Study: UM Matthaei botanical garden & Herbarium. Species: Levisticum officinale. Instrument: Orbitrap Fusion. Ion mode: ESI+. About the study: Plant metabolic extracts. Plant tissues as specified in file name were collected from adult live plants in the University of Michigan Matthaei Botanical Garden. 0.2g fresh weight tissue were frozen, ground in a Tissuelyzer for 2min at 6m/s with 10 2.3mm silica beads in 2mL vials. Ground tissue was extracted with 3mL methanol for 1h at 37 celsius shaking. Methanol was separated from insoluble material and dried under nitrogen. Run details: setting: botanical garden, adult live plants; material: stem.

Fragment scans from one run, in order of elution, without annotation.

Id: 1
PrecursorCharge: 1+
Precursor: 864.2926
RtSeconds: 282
mz: [243.0646,245.0803,255.1021,263.0907,335.2867,335.3244,445.0888,487.1379,505.1490,523.1598]
intensity: [1331,1141,303,912,371,256,717,4146,10000,2671]

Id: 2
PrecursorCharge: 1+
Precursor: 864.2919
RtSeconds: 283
mz: [243.0652,245.0802,263.0909,343.0707,415.1564,445.0905,487.1376,505.1483,523.1613]
intensity: [1201,736,688,525,520,612,4075,10000,2769]

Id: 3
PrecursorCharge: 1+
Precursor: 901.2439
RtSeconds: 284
mz: [64.0572,123.9697,147.9396,447.0952,465.1066,493.1010,761.6086]
intensity: [352,445,423,4736,5264,10000,526]

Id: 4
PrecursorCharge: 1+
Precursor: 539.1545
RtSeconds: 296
mz: [109.0283,138.9117,151.0389,185.0042,245.0805,252.9086,277.0710,317.9377,374.1651]
intensity: [518,471,10000,444,981,511,704,536,559]

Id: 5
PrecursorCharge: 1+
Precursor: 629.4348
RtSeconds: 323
mz: [56.9834,58.0568,86.0969,100.0509,118.1230,218.1403,262.2643,297.8232,300.1914,335.3107,335.3521,335.3862,361.2117,407.2855,424.3299,617.7430,629.4331]
intensity: [580,587,641,748,1564,674,805,771,775,1689,1528,1036,712,692,810,771,10000]

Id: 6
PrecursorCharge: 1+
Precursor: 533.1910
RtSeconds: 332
mz: [81.0704,82.9231,156.9438,158.9964,176.7841,177.0078,201.0070,213.0078,219.0176,231.0170,249.0275,267.0384,291.0384,309.0499,332.0607,335.3445,335.3838,355.0082,355.1420,367.1423,487.1850]
intensity: [222,239,228,798,215,316,714,228,715,988,2603,700,7407,283,225,437,728,231,3115,764,10000]

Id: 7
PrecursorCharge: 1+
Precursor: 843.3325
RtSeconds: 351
mz: [104.8791,195.9883,201.0071,225.7934,250.0650,323.9653,355.1427,373.1533,396.1691,397.1531,415.1638,441.1429,670.5992,746.2245]
intensity: [291,320,450,332,293,443,6670,2683,441,10000,3579,6064,432,593]

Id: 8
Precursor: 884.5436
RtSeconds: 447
mz: [473.1956,474.2015,500.2191,506.2317,517.2236,529.2214,530.2317,533.2179,534.2249,545.2177,546.2222,547.2337,562.2567,573.2123,574.2208,605.2394,606.2457,607.2532,746.1946,852.5192,884.5433]
intensity: [267,255,110,273,316,92,331,1837,889,3716,331,1171,760,233,539,4111,2852,494,144,764,10000]

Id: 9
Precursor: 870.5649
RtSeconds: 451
mz: [459.2174,460.2245,492.2509,503.2425,505.2200,516.2523,519.2385,520.2466,531.2390,532.2427,533.2540,548.2776,560.2419,577.2458,591.2592,592.2670,593.2757,594.2805,746.1328,838.5378,855.5418,870.5641]
intensity: [324,253,247,71,72,143,1216,862,1310,87,560,588,178,71,1123,2507,277,99,66,344,74,10000]

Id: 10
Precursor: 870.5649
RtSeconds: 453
mz: [459.2170,460.2259,492.2521,503.2436,505.2245,516.2507,519.2387,520.2460,531.2384,532.2435,533.2532,548.2772,560.2439,576.2757,591.2599,592.2672,593.2751,810.5456,838.5374,870.5637]
intensity: [369,272,290,52,82,140,1442,875,1317,95,551,705,198,61,1068,2542,366,53,302,10000]

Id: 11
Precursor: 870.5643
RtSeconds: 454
mz: [459.2161,460.2253,488.2569,492.2509,503.2445,505.2232,516.2538,519.2382,520.2462,531.2386,532.2478,533.2538,548.2776,559.2350,560.2422,577.2457,591.2590,592.2671,593.2750,594.2795,838.5386,870.5635]
intensity: [332,287,57,273,102,91,121,1334,859,1283,107,560,664,56,189,64,1180,2362,355,77,307,10000]

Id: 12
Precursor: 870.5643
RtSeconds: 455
mz: [459.2176,460.2244,492.2517,503.2440,505.2207,516.2519,519.2382,520.2460,531.2386,532.2454,533.2540,548.2775,560.2407,591.2595,592.2668,593.2746,594.2780,838.5371,870.5635]
intensity: [300,236,291,87,102,105,1271,890,1219,80,538,682,174,1063,2388,282,58,336,10000]
